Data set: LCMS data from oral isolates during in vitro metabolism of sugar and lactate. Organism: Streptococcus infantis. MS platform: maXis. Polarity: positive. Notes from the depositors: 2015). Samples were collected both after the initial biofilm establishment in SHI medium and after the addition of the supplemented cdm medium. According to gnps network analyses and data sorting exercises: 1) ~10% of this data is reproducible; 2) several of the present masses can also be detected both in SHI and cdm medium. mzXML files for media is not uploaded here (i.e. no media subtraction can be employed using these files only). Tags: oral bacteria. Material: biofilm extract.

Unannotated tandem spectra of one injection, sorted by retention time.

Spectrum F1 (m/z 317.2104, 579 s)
strong (>30%): 317.2084
medium (5-30%): 118.0389 125.0995 161.0978 187.1464 196.1802 240.0448 259.1644 272.2204 289.1328

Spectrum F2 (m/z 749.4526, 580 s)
strong (>30%): 749.4456
medium (5-30%): 236.9714 344.2376 353.1902 360.2190 365.1324 702.5839 712.7115 746.9699 747.4683

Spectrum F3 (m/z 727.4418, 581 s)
strong (>30%): 727.4319
medium (5-30%): 243.1382 365.1330 381.1112 382.1096 383.1062 475.1134 619.9280 692.3663 723.4896

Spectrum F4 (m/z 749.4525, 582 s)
strong (>30%): 365.1355 749.4478
medium (5-30%): 166.0920 199.1237 418.2253 651.5638 679.4694 690.3412 709.3046 713.3757

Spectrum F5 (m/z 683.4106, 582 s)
strong (>30%): 365.1365 366.1383 683.4044
medium (5-30%): 133.0837 177.1132 341.2063
weak (<5%): 199.1293 353.2164 367.1406 680.8884

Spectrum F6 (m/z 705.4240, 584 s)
strong (>30%): 365.1349 366.1354 705.4237
medium (5-30%): 163.0741 184.0757 341.2074 388.2814 390.2950 643.9985 703.5635

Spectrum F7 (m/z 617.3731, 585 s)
strong (>30%): 540.0109 617.3641
medium (5-30%): 199.1404 341.2036 378.2212 457.9664 580.2007 596.3369 614.9791 615.3074

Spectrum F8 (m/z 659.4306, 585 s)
strong (>30%): 341.2068
medium (5-30%): 228.9077 342.2104 343.2218 357.0359 362.9127 365.1340
weak (<5%): 361.0728 366.1326 381.9483

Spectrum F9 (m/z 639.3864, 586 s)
strong (>30%): 341.2077 639.3823
medium (5-30%): 221.1335 322.9683 327.2281 335.2513 339.1977 342.2133 343.2229 596.3711

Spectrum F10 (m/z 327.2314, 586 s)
strong (>30%): 325.2121 327.2309
medium (5-30%): 109.0615 122.0091 155.0652 263.1718 285.1707 287.3150 317.1683 325.1684

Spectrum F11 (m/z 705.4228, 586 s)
strong (>30%): 184.0712 365.1348 705.4144
medium (5-30%): 366.1379 402.1486 406.8787 525.1844 632.3624 639.3832 702.7629

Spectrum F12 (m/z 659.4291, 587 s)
strong (>30%): 246.9198 341.2050 362.9107 380.9263
medium (5-30%): 214.9652 221.1424 404.0455 460.8160 599.6561 617.1760

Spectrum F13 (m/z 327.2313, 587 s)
strong (>30%): 327.2275
medium (5-30%): 286.3133 325.2122
weak (<5%): 174.0594 242.9240 280.9347 285.1714 291.2144 302.1663 303.1829

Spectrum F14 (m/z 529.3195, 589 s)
strong (>30%): 529.3136
medium (5-30%): 166.9960 177.1157 285.0828 331.0258 333.7143 419.1697 441.1309 463.2414 527.4602

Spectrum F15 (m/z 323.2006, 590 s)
strong (>30%): 321.2396
medium (5-30%): 114.0939 133.1011 149.0626 175.1507 276.8499 277.1017 281.2115 301.9828 303.2323

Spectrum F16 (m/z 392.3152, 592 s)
strong (>30%): 392.3122
medium (5-30%): 184.0670 263.9117 319.1954 335.0391 337.1772 349.0078 351.1771 379.9767 381.2619

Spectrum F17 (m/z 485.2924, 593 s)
strong (>30%): 485.2928
medium (5-30%): 179.1078 197.0173 219.9011 259.0395 287.1531 341.3065 342.3044 419.1921 483.3119

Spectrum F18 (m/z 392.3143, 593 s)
strong (>30%): 392.3123
medium (5-30%): 121.1051 203.1569 326.1880 336.1656 347.9992 348.9930 373.1642 389.3403 390.3002

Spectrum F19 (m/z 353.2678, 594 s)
strong (>30%): 353.2648
medium (5-30%): 116.0516 145.0996 213.0233 214.9185 281.2349 331.3083 336.1546 337.2063 342.6957

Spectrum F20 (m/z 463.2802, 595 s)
strong (>30%): 463.2766
medium (5-30%): 109.0969 127.0772 197.1374 328.1823 399.0167 407.7060 440.1742 460.2778 460.7634

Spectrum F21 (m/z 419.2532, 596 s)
strong (>30%): 419.2510
medium (5-30%): 195.1418 269.1458 295.2082 297.2806 298.2937 319.2415 327.2384 378.2677 387.7593

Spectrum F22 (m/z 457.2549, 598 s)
strong (>30%): 236.1644 457.2523
medium (5-30%): 119.0920 136.0702 144.0716 221.1804 222.1754 285.1340 332.2073 350.3346

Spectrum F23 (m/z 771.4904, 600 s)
strong (>30%): 771.4838
weak (<5%): 145.9999 184.0771 335.6985 337.2025 341.2051 429.1499 520.8669 622.0317 714.3906

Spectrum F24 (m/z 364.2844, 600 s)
strong (>30%): 364.2808
medium (5-30%): 175.0058 179.0012 185.9205 199.1487 260.1552 298.1973 321.1787 323.1957 325.2149

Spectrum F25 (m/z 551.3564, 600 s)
strong (>30%): 551.3505
medium (5-30%): 77.9517 111.0386 165.0880 215.1285 287.1395 327.2389 355.9968 500.2410 510.0186

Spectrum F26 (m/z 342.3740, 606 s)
strong (>30%): 342.3720
medium (5-30%): 164.0770 174.0961 218.1105 280.1347 301.2122 325.2231 330.0453 339.1974 340.2016

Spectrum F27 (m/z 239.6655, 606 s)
strong (>30%): 174.0725 175.0770 196.1137 197.1402 203.0837 204.1154 213.7996 218.1346 225.1442 227.1310

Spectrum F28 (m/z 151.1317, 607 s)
strong (>30%): 135.1038
medium (5-30%): 120.0808 134.0966 136.1080 151.1305

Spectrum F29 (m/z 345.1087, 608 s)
strong (>30%): 345.1056
medium (5-30%): 156.1374 343.2226
weak (<5%): 100.0760 163.0751 220.9085 241.1559 291.1802 333.2163 343.3774

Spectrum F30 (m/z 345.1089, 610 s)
strong (>30%): 343.2230 345.1053
medium (5-30%): 100.0765 156.1449 163.0759 257.0126 285.2172 305.9279 324.2499 327.3464

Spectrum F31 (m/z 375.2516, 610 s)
strong (>30%): 375.2502
medium (5-30%): 106.0625 220.9707 240.1341 255.0987 292.9557 303.0143 326.3452 337.2684 369.2683

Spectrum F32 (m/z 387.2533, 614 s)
strong (>30%): 387.2511
medium (5-30%): 235.0085 245.1251 264.2577 303.9782 327.2306 331.3482 341.2052 345.2411 385.3178

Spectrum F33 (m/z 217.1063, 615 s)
strong (>30%): 217.1032
medium (5-30%): 145.0349 145.0948 162.8988 174.9887 191.1039 192.9848 210.0218 214.1286 215.1111

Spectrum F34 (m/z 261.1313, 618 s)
strong (>30%): 261.1324
medium (5-30%): 97.9891 154.9092 162.0339 164.9731 219.1081 229.1241 237.0204 259.1036 259.2748

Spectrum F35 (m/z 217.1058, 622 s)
strong (>30%): 217.1040
medium (5-30%): 118.9487 128.9890 132.0950 147.0020 152.0981 168.1191 174.9953 175.1243 193.0044

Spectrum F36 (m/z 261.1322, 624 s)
strong (>30%): 261.1321
medium (5-30%): 176.9780 180.1320 182.1005 200.9164 202.1058 206.1119 219.1138 222.1794 259.2831

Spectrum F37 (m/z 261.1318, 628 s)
strong (>30%): 261.1318
medium (5-30%): 137.1309 202.1682 218.0988 222.1825 225.1589 229.1210 250.9581 259.1247 259.2749

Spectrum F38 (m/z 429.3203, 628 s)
strong (>30%): 407.2127 429.3162
medium (5-30%): 136.0587 199.1489 252.1671 352.9060 363.1923 368.1680 427.1594 427.3235

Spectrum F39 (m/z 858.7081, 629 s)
strong (>30%): 327.2282
medium (5-30%): 325.2169 326.2133 328.2333 421.9126 489.2106 551.3510 553.4593 788.8000 808.1733

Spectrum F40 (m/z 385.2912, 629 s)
strong (>30%): 327.2269 385.2887
medium (5-30%): 203.1882 243.2065 288.0814 343.2246 345.2409 348.2826 369.1003 383.2480

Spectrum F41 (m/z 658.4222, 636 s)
strong (>30%): 658.4155
medium (5-30%): 327.2306 346.2529 361.9282 448.9653 471.3683 479.0080 596.1719 602.9601 616.1721

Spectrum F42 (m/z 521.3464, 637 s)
strong (>30%): 521.3461
medium (5-30%): 104.1021 125.0238 245.1376 309.2018 335.1921 451.2200 458.2180 479.3457 481.2538

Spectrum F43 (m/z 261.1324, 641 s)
strong (>30%): 261.1300
medium (5-30%): 150.0923 203.1368 204.0514 219.0844 222.1735 236.9375 248.1380 259.1644 259.2786

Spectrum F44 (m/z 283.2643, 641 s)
strong (>30%): 140.0642 157.1015 159.1135 174.0594 175.1102 195.1112 243.2157 245.1313 260.9617 283.2652

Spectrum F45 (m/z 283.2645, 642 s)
strong (>30%): 109.1031 119.0878 151.1401 159.0784 175.9259 199.1116 236.0806 247.2422 249.9282 281.1916

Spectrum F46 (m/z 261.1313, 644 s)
strong (>30%): 261.1300
medium (5-30%): 109.9884 135.1155 137.1310 177.9830 203.1425 221.1218 221.1928 222.1796 259.2850

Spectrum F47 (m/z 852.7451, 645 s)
strong (>30%): 322.2712 323.2745 553.4554
medium (5-30%): 324.2705 325.2113 394.7153 552.4404 554.4594 555.4692 848.4653

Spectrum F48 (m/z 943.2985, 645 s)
strong (>30%): 322.2699 323.2752
medium (5-30%): 323.2001 324.2755 325.2195 327.2249 365.1879 632.8182 644.0115 800.8746

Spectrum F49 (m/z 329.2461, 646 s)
strong (>30%): 327.2293 329.2417
medium (5-30%): 132.8419 160.9237 198.0243 212.9160 237.2165 271.2436 286.3088 305.7610

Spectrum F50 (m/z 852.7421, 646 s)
strong (>30%): 322.2697 553.4559 554.4604
medium (5-30%): 207.0474 316.0247 323.2700 325.9330 327.2278 555.4613 644.0123

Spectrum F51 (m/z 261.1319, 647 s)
strong (>30%): 261.1309
medium (5-30%): 134.9421 160.1269 172.1193 203.1457 203.1882 222.1025 235.8881 247.1235 258.2747

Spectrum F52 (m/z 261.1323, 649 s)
strong (>30%): 261.1295
medium (5-30%): 130.0764 136.0796 166.9987 187.0894 190.1616 238.0971 239.9000 241.1037 259.1293

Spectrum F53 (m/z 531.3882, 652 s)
strong (>30%): 531.3843
medium (5-30%): 104.1041 108.0580 112.9299 252.9135 256.9203 257.0096 390.1578 421.3569 492.3145

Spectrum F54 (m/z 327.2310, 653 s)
strong (>30%): 327.2310
medium (5-30%): 149.1308 182.1034 215.1754 241.1655 242.9210 269.7144 286.3033 315.7417 325.2185

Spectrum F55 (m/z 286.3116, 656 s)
strong (>30%): 286.3096
medium (5-30%): 119.0835 141.0648 183.1146 197.1264 213.1622 243.1631 268.2971 269.2278
weak (<5%): 137.1333

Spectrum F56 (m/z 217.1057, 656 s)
strong (>30%): 217.1039
medium (5-30%): 125.0373 128.9914 148.9632 154.0707 171.1234
weak (<5%): 193.9511

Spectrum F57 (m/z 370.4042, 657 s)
strong (>30%): 327.2262 370.4027
medium (5-30%): 106.0934 227.1373 230.2508 328.2236 329.2397 337.9929 348.0070 355.9785

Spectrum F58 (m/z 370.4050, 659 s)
strong (>30%): 370.4044
medium (5-30%): 230.2547 284.1195 299.9462 327.2296 329.2422 330.2373 347.9996 358.0016 368.3337

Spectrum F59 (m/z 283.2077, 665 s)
strong (>30%): 161.0971 173.0925 179.0866 183.1146 206.8700 235.2436 243.8867 253.1532 255.1021 278.6977

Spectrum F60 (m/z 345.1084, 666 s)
strong (>30%): 345.1058
medium (5-30%): 156.1380 184.0721 250.2526 303.7286 312.7290 343.2280
weak (<5%): 123.0821 151.1499 294.7162
